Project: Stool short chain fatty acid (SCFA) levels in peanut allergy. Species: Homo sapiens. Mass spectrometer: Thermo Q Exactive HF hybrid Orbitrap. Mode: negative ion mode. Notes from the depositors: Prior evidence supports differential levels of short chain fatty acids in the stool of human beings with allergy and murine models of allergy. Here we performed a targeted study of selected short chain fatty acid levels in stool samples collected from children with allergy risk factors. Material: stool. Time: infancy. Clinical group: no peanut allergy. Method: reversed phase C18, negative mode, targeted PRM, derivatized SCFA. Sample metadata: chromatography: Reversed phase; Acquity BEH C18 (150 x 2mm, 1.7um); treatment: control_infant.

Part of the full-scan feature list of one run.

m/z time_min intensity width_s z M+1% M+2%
324.133 9.93 4.7e4 15 - - -
281.080 9.93 4.6e4 5 - - -
311.101 9.94 5.9e4 24 - - -
365.148 9.94 5.8e4 39 - - -
156.041 9.95 9.5e4 21 - - -
246.063 9.95 6.8e4 16 - - -
229.109 9.95 6.6e4 26 - - -
174.030 9.95 6.5e4 7 - - -
202.039 9.95 5.6e4 73 - - -
202.082 9.95 5.0e4 3 - - -
211.039 9.96 5.7e4 15 - - -
261.074 9.96 5.7e4 13 - - -
268.106 9.96 5.6e4 18 - - -
318.121 9.96 4.8e4 13 - - -
171.980 9.98 5.2e4 2 - - -
163.025 9.99 5.4e4 7 - - -
188.023 10.00 4.7e4 3 - - -
187.073 10.02 1.8e5 11 - - -
185.057 10.02 7.3e4 18 - - -
174.030 10.02 6.7e4 7 - - -
150.030 10.02 6.1e4 25 - - -
321.132 10.02 5.9e4 11 - - -
163.025 10.02 5.9e4 5 - - -
263.115 10.02 5.9e4 13 - - -
168.056 10.02 5.7e4 3 - - -
318.122 10.02 5.5e4 3 - - -
185.066 10.02 5.4e4 13 - - -
291.100 10.02 5.2e4 3 - - -
310.117 10.02 4.9e4 4 - - -
153.049 10.02 4.8e4 4 - - -
270.089 10.04 8.9e5 6 1 13 -
277.085 10.04 4.6e4 5 - - -
233.087 10.05 6.2e4 21 - - -
268.132 10.05 5.3e4 7 - - -
301.142 10.05 5.1e4 3 - - -
231.063 10.05 6.7e4 9 - - -
174.050 10.05 6.6e4 7 - - -
300.111 10.05 6.5e4 20 - - -
254.069 10.05 6.1e4 40 - - -
293.101 10.05 6.0e4 46 - - -
259.131 10.05 5.9e4 12 - - -
364.128 10.05 5.2e4 5 - - -
163.098 10.05 5.2e4 2 - - -
170.035 10.05 5.2e4 4 - - -
367.128 10.05 5.1e4 18 - - -
323.101 10.05 5.0e4 11 - - -
212.983 10.05 4.8e4 5 - - -
251.090 10.05 4.5e4 3 - - -
209.083 10.06 7.2e4 7 - - -
198.042 10.06 7.0e4 7 - - -
262.085 10.06 6.8e4 25 - - -
172.072 10.06 6.1e4 15 - - -
264.074 10.06 5.5e4 7 - - -
216.078 10.06 5.4e4 8 - - -
315.133 10.06 5.3e4 7 - - -
174.086 10.06 5.0e4 24 - - -
161.065 10.06 5.0e4 5 - - -
205.092 10.06 4.9e4 29 - - -
281.090 10.06 5.7e4 4 - - -
256.103 10.06 5.5e4 9 - - -
189.061 10.06 5.4e4 8 - - -
173.058 10.06 5.3e4 5 - - -
244.103 10.06 5.1e4 8 - - -
255.110 10.08 4.9e4 8 - - -
320.138 10.08 4.6e4 3 - - -
166.025 10.09 4.9e4 4 - - -
277.009 10.10 6.0e4 3 - - -
210.052 10.12 5.1e4 8 - - -
304.117 10.12 7.5e4 19 - - -
174.030 10.12 7.0e4 5 - - -
317.137 10.12 6.4e4 35 - - -
281.080 10.12 6.4e4 21 - - -
317.101 10.12 6.0e4 58 - - -
198.067 10.12 5.3e4 27 - - -
299.101 10.12 5.1e4 2 - - -
252.074 10.12 5.0e4 33 - - -
233.155 10.13 5.5e4 9 - - -
159.040 10.15 5.5e4 43 - - -
229.109 10.16 6.0e4 18 - - -
356.148 10.16 5.9e4 15 - - -
340.153 10.16 5.3e4 2 - - -
174.086 10.16 5.1e4 6 - - -
323.101 10.16 5.0e4 5 - - -
172.072 10.16 4.9e4 4 - - -
261.074 10.16 4.7e4 11 - - -
201.097 10.17 5.6e4 1 - - -
211.099 10.17 4.6e4 2 - - -
343.127 10.20 7.0e4 29 - - -
378.144 10.20 6.8e4 20 - - -
202.081 10.20 6.8e4 21 - - -
265.106 10.20 6.7e4 23 - - -
156.077 10.20 6.6e4 26 - - -
310.117 10.20 6.6e4 9 - - -
344.148 10.20 6.3e4 24 - - -
182.093 10.20 5.7e4 32 - - -
231.063 10.20 5.4e4 19 - - -
264.074 10.20 5.3e4 9 - - -
318.121 10.20 5.2e4 24 - - -
299.101 10.20 5.1e4 4 - - -
244.103 10.20 5.0e4 7 - - -
175.051 10.20 4.8e4 5 - - -
334.117 10.20 4.7e4 7 - - -
170.056 10.21 2.9e5 89 - - -
189.041 10.21 1.8e5 50 - - -
187.073 10.21 1.8e5 8 - - -
174.030 10.21 7.8e4 9 - - -
177.066 10.21 6.8e4 15 - - -
165.030 10.21 6.4e4 9 - - -
180.052 10.21 6.4e4 55 - - -
329.137 10.21 6.1e4 14 - - -
282.100 10.21 6.1e4 35 - - -
268.106 10.21 5.7e4 19 - - -
279.121 10.21 5.7e4 12 - - -
237.063 10.21 5.6e4 46 - - -
168.056 10.21 5.5e4 5 - - -
255.110 10.21 5.4e4 13 - - -
328.153 10.21 5.3e4 4 - - -
357.143 10.21 5.3e4 3 - - -
332.112 10.21 5.0e4 4 - - -
318.111 10.21 4.9e4 5 - - -
318.132 10.22 6.4e4 46 - - -
305.137 10.22 5.6e4 38 - - -
242.116 10.22 5.5e4 23 - - -
345.132 10.22 5.3e4 8 - - -
163.025 10.22 5.2e4 4 - - -
153.049 10.22 4.8e4 12 - - -
285.122 10.22 4.8e4 7 - - -
230.087 10.22 4.6e4 4 - - -
190.038 10.24 6.5e4 20 - - -
159.979 10.24 5.3e4 7 - - -
187.073 10.24 1.2e5 1 - - -
277.009 10.26 5.5e4 2 - - -
165.049 10.27 1.4e5 9 - - -
264.992 10.27 8.9e4 9 - - -
269.090 10.27 6.8e4 27 - - -
210.052 10.27 6.3e4 17 - - -
302.126 10.27 5.3e4 5 - - -
326.101 10.28 5.6e4 16 - - -
188.067 10.28 5.4e4 8 - - -
315.133 10.28 5.2e4 4 - - -
187.073 10.28 1.6e5 5 - - -
177.066 10.28 7.0e4 7 - - -
241.073 10.28 6.9e4 30 - - -
346.127 10.28 6.3e4 43 - - -
380.159 10.28 5.4e4 9 - - -
321.132 10.28 5.2e4 4 - - -
311.101 10.28 5.0e4 3 - - -
227.057 10.28 5.0e4 5 - - -
198.067 10.28 4.9e4 2 - - -
392.160 10.29 4.8e4 3 - - -
214.092 10.29 4.7e4 4 - - -
303.111 10.29 7.1e4 25 - - -
229.092 10.29 7.0e4 26 - - -
200.083 10.29 6.9e4 42 - - -
189.061 10.29 6.8e4 16 - - -
358.127 10.29 6.3e4 9 - - -
263.079 10.29 6.2e4 12 - - -
281.090 10.29 5.1e4 3 - - -
328.153 10.29 4.9e4 6 - - -
156.041 10.33 9.4e4 9 - - -
174.030 10.33 6.5e4 4 - - -
159.040 10.33 6.5e4 31 - - -
161.065 10.33 5.9e4 11 - - -
153.049 10.33 5.8e4 9 - - -
301.142 10.33 5.6e4 9 - - -
160.975 10.33 5.5e4 17 - - -
172.072 10.33 4.7e4 4 - - -
263.115 10.33 5.7e4 4 - - -
216.078 10.33 5.5e4 10 - - -
349.153 10.33 5.4e4 27 - - -
317.101 10.33 5.2e4 9 - - -
173.058 10.33 5.1e4 6 - - -
345.132 10.33 4.7e4 3 - - -
203.105 10.33 4.7e4 2 - - -
354.144 10.33 4.6e4 3 - - -
185.057 10.35 8.0e4 33 - - -
360.133 10.36 4.9e4 9 - - -
256.103 10.37 4.8e4 8 - - -
279.121 10.37 4.6e4 5 - - -
281.090 10.38 4.9e4 6 - - -
311.101 10.39 5.7e4 19 - - -
317.127 10.39 4.8e4 4 - - -
334.117 10.39 4.7e4 4 - - -
174.086 10.40 6.0e4 9 - - -
163.098 10.41 6.0e4 9 - - -
233.155 10.41 6.0e4 19 - - -
211.039 10.41 4.9e4 16 - - -
156.077 10.41 4.8e4 9 - - -
216.966 10.42 5.2e5 5 - - -
218.963 10.42 1.6e5 5 - - -
202.039 10.42 5.7e4 2 - - -
326.101 10.44 5.5e4 2 - - -
202.081 10.44 5.1e4 7 - - -
175.081 10.44 4.8e4 4 - - -
315.133 10.44 4.6e4 3 - - -
177.066 10.45 6.3e4 11 - - -
296.998 10.45 5.2e4 3 - - -
184.028 10.45 5.1e4 6 - - -
345.132 10.45 4.6e4 7 - - -
332.112 10.46 5.1e4 3 - - -
